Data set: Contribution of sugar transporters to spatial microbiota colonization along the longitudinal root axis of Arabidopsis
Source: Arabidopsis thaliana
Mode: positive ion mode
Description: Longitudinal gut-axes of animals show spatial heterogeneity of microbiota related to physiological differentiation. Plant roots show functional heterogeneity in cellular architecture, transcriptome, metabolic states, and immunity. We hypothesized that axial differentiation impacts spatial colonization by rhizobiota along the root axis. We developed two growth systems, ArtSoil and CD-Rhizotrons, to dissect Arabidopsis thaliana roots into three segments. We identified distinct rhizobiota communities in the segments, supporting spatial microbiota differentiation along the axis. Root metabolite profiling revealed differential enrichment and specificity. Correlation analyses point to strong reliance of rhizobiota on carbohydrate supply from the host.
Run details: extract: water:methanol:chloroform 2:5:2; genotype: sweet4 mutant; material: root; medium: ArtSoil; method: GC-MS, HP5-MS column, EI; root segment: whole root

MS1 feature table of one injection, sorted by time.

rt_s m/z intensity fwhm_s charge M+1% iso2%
966 229.1 8.3e3 4 - - -
966 306.1 6.8e3 5 - - -
966 175.0 2.3e3 6 - - -
966 453.1 1.8e3 3 1 42 29
966 201.0 1.7e3 4 - - -
966 151.0 1.6e3 6 - - -
966 249.1 8.2e3 5 - - -
966 143.0 7.7e3 4 - - -
966 221.1 7.0e3 5 - - -
966 332.1 4.8e3 3 - - -
966 233.0 4.5e3 8 - - -
966 208.0 4.3e3 9 - - -
966 89.0 4.0e3 5 - - -
966 145.0 3.6e3 4 - - -
966 161.0 2.5e3 4 - - -
966 318.1 1.6e3 7 - - -
966 223.0 1.5e3 4 - - -
966 305.1 1.1e4 4 - - -
966 331.1 1.1e4 3 - - -
966 231.1 8.8e3 3 - - -
966 203.1 6.0e3 2 - - -
966 163.0 5.9e3 3 1 19 19
966 101.0 4.5e3 9 - - -
966 230.1 4.1e3 8 - - -
966 345.1 3.8e3 5 - - -
966 155.0 3.6e3 2 - - -
966 333.1 3.4e3 3 - - -
966 451.2 2.9e3 3 1 36 -
966 232.0 2.6e3 3 - - -
966 113.0 2.5e3 4 - - -
966 87.0 2.4e3 10 - - -
966 177.0 2.4e3 3 - - -
966 222.0 2.4e3 3 - - -
966 241.0 2.3e3 2 - - -
966 293.1 2.0e3 4 1 30 30
966 99.0 2.0e3 12 - - -
966 317.1 1.9e3 4 - - -
966 346.1 1.7e3 4 - - -
966 227.0 1.6e3 2 - - -
966 183.0 1.5e3 3 - - -
